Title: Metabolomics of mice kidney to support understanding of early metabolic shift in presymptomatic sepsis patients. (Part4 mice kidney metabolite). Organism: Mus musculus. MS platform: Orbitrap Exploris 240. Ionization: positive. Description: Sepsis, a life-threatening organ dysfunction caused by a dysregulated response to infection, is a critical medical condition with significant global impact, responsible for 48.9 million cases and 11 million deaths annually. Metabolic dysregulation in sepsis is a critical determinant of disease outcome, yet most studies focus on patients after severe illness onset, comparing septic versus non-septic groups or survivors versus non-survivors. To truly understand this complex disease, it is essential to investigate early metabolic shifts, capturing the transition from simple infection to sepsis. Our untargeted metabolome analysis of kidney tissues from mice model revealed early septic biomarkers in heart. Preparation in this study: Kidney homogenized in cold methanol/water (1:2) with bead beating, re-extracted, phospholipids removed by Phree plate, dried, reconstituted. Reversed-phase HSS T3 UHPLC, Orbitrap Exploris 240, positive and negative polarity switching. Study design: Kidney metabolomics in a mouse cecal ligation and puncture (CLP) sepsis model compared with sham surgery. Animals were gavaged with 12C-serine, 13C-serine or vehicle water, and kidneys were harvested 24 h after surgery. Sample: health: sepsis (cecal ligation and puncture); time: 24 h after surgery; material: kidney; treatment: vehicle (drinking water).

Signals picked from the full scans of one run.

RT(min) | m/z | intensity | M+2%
5.67 | 217.105 | 6.4e5 | -
5.67 | 499.317 | 6.2e5 | -
5.67 | 637.821 | 6.2e5 | -
5.67 | 303.132 | 5.3e5 | -
5.67 | 319.140 | 5.2e5 | -
5.67 | 345.213 | 4.5e5 | -
5.67 | 461.235 | 3.5e5 | -
5.67 | 425.550 | 3.1e5 | -
5.67 | 457.240 | 2.8e5 | -
5.67 | 437.256 | 2.8e5 | -
5.67 | 379.209 | 2.7e5 | -
5.67 | 182.081 | 2.6e5 | -
5.69 | 241.116 | 1.4e6 | -
5.69 | 401.287 | 1.2e6 | -
5.69 | 449.790 | 9.2e5 | -
5.69 | 189.123 | 7.4e5 | -
5.69 | 329.717 | 6.4e5 | -
5.69 | 549.781 | 5.9e5 | -
5.69 | 706.352 | 5.8e5 | -
5.69 | 173.128 | 4.9e5 | -
5.69 | 382.245 | 4.9e5 | -
5.69 | 201.123 | 4.7e5 | -
5.69 | 274.176 | 4.5e5 | -
5.69 | 558.818 | 4.5e5 | -
5.69 | 501.315 | 3.9e5 | -
5.69 | 334.186 | 3.7e5 | -
5.69 | 177.112 | 3.5e5 | -
5.69 | 317.210 | 3.4e5 | -
5.69 | 143.118 | 3.2e5 | -
5.69 | 354.166 | 3.1e5 | -
5.69 | 475.312 | 3.0e5 | -
5.69 | 409.207 | 2.7e5 | -
5.69 | 346.197 | 2.7e5 | -
5.69 | 501.267 | 2.4e5 | -
5.70 | 292.133 | 1.6e6 | -
5.70 | 494.261 | 1.4e6 | -
5.70 | 356.758 | 1.4e6 | -
5.70 | 444.294 | 8.3e5 | -
5.70 | 346.137 | 7.5e5 | -
5.70 | 375.729 | 7.3e5 | -
5.70 | 377.146 | 6.7e5 | -
5.70 | 473.309 | 5.3e5 | -
5.70 | 251.078 | 4.8e5 | -
5.70 | 137.046 | 4.3e5 | -
5.70 | 317.182 | 3.8e5 | -
5.70 | 529.753 | 3.3e5 | -
5.70 | 389.250 | 3.2e5 | -
5.70 | 659.025 | 2.8e5 | -
5.70 | 185.128 | 2.4e5 | -
5.70 | 473.284 | 2.4e5 | -
5.71 | 494.747 | 1.6e6 | -
5.71 | 627.857 | 1.2e6 | -
5.71 | 252.158 | 1.1e6 | -
5.71 | 608.972 | 1.0e6 | -
5.71 | 408.253 | 9.1e5 | -
5.71 | 503.309 | 4.8e5 | -
5.71 | 373.208 | 4.7e5 | -
5.71 | 418.266 | 4.6e5 | -
5.71 | 437.251 | 4.4e5 | -
5.71 | 325.193 | 4.1e5 | -
5.71 | 513.303 | 2.9e5 | -
5.71 | 529.822 | 2.8e5 | -
5.71 | 599.317 | 2.6e5 | -
5.72 | 322.708 | 4.8e5 | -
5.72 | 318.202 | 4.1e5 | -
5.72 | 407.193 | 3.1e5 | -
5.72 | 510.237 | 2.7e5 | -
5.73 | 233.150 | 1.8e6 | -
5.73 | 373.281 | 1.5e6 | -
5.73 | 543.277 | 1.4e6 | -
5.73 | 398.222 | 9.8e5 | -
5.73 | 305.171 | 7.0e5 | -
5.73 | 546.794 | 6.9e5 | -
5.73 | 430.303 | 6.2e5 | -
5.73 | 323.200 | 4.9e5 | -
5.73 | 609.336 | 4.2e5 | -
5.73 | 388.256 | 4.0e5 | -
5.73 | 571.356 | 3.7e5 | -
5.73 | 286.683 | 3.2e5 | -
5.73 | 502.298 | 3.0e5 | -
5.73 | 348.177 | 2.5e5 | -
5.74 | 225.121 | 1.5e6 | -
5.74 | 268.127 | 1.2e6 | -
5.74 | 317.161 | 1.1e6 | -
5.74 | 229.118 | 7.8e5 | -
5.74 | 104.071 | 7.7e5 | -
5.74 | 406.274 | 5.8e5 | -
5.74 | 371.265 | 5.3e5 | -
5.74 | 427.230 | 4.7e5 | -
5.74 | 416.287 | 4.4e5 | -
5.74 | 228.134 | 4.0e5 | -
5.74 | 444.244 | 3.3e5 | -
5.74 | 448.259 | 2.8e5 | -
5.74 | 275.160 | 2.7e5 | -
5.74 | 431.249 | 2.7e5 | -
5.74 | 352.198 | 2.6e5 | -
5.74 | 228.069 | 2.4e5 | -
5.75 | 535.327 | 9.7e5 | -
5.75 | 380.193 | 9.0e5 | -
5.75 | 442.267 | 8.5e5 | -
5.75 | 256.850 | 6.0e5 | -
5.75 | 432.282 | 4.7e5 | -
5.75 | 308.158 | 4.2e5 | -
5.75 | 714.487 | 3.8e5 | -
5.75 | 563.297 | 3.5e5 | -
5.75 | 312.203 | 3.5e5 | -
5.75 | 601.354 | 3.4e5 | -
5.75 | 505.226 | 2.7e5 | -
5.76 | 585.810 | 1.7e6 | -
5.76 | 421.254 | 1.0e6 | -
5.76 | 361.714 | 5.5e5 | -
5.76 | 402.271 | 5.3e5 | -
5.76 | 607.327 | 5.0e5 | -
5.76 | 596.681 | 4.3e5 | -
5.76 | 505.256 | 4.2e5 | -
5.76 | 457.241 | 4.1e5 | -
5.76 | 494.767 | 4.0e5 | -
5.76 | 442.518 | 3.9e5 | -
5.76 | 456.293 | 3.8e5 | -
5.76 | 558.324 | 3.7e5 | -
5.76 | 552.966 | 3.7e5 | -
5.76 | 883.529 | 3.2e5 | -
5.76 | 540.801 | 3.2e5 | -
5.76 | 300.202 | 2.9e5 | -
5.77 | 281.150 | 1.9e6 | 14
5.77 | 359.241 | 1.7e6 | -
5.77 | 361.245 | 8.9e5 | -
5.77 | 504.282 | 8.6e5 | -
5.77 | 444.215 | 6.9e5 | -
5.77 | 474.258 | 5.9e5 | -
5.77 | 405.745 | 5.2e5 | -
5.77 | 638.799 | 5.1e5 | -
5.77 | 283.127 | 5.0e5 | -
5.77 | 298.129 | 4.8e5 | -
5.77 | 334.217 | 4.8e5 | -
5.77 | 304.187 | 4.2e5 | -
5.77 | 162.076 | 4.0e5 | -
5.77 | 359.229 | 3.0e5 | -
5.77 | 280.118 | 2.5e5 | -
5.79 | 473.308 | 1.8e6 | -
5.79 | 401.287 | 1.8e6 | -
5.79 | 595.325 | 1.5e6 | -
5.79 | 279.134 | 1.5e6 | -
5.79 | 302.160 | 9.1e5 | -
5.79 | 446.273 | 6.5e5 | -
5.79 | 292.132 | 5.5e5 | -
5.79 | 542.301 | 5.3e5 | -
5.79 | 462.743 | 4.7e5 | -
5.79 | 590.315 | 4.3e5 | -
5.79 | 412.219 | 4.0e5 | -
5.79 | 405.197 | 3.9e5 | -
5.79 | 314.114 | 2.8e5 | -
5.79 | 586.360 | 2.6e5 | -
5.80 | 202.107 | 1.9e6 | -
5.80 | 90.055 | 1.2e6 | -
5.80 | 258.074 | 8.8e5 | -
5.80 | 482.764 | 8.2e5 | -
5.80 | 428.287 | 6.6e5 | -
5.80 | 184.097 | 6.3e5 | -
5.80 | 415.737 | 5.9e5 | -
5.80 | 599.996 | 5.7e5 | -
5.80 | 290.171 | 5.5e5 | -
5.80 | 423.224 | 5.4e5 | -
5.80 | 503.265 | 3.9e5 | -
5.80 | 382.197 | 3.6e5 | -
5.80 | 393.226 | 3.5e5 | -
5.80 | 395.229 | 3.1e5 | -
5.80 | 312.153 | 3.0e5 | -
5.81 | 240.079 | 9.8e5 | -
5.81 | 494.297 | 6.9e5 | -
5.81 | 333.156 | 6.6e5 | -
5.81 | 693.355 | 5.2e5 | -
5.81 | 558.288 | 5.1e5 | -
5.81 | 269.159 | 4.0e5 | -
5.81 | 615.358 | 3.2e5 | -
5.81 | 450.767 | 3.1e5 | -
5.81 | 544.320 | 3.1e5 | -
5.81 | 554.625 | 3.1e5 | -
5.81 | 312.130 | 2.9e5 | -
5.81 | 308.182 | 2.8e5 | -
5.81 | 259.105 | 2.8e5 | -
5.81 | 395.205 | 2.7e5 | -
5.81 | 721.866 | 2.7e5 | -
5.82 | 437.251 | 1.5e6 | -
5.82 | 516.755 | 1.3e6 | -
5.82 | 353.180 | 7.9e5 | -
5.82 | 206.139 | 6.5e5 | -
5.82 | 137.060 | 5.9e5 | -
5.82 | 272.202 | 5.7e5 | -
5.82 | 384.115 | 4.8e5 | -
5.82 | 350.174 | 4.3e5 | -
5.82 | 375.260 | 3.9e5 | -
5.82 | 104.053 | 3.6e5 | -
5.82 | 618.365 | 3.1e5 | -
5.82 | 416.262 | 2.7e5 | -
5.82 | 488.308 | 2.5e5 | -
5.82 | 543.398 | 2.4e5 | -
5.82 | 379.197 | 2.4e5 | -
5.83 | 288.192 | 1.5e6 | -
5.83 | 430.278 | 1.2e6 | -
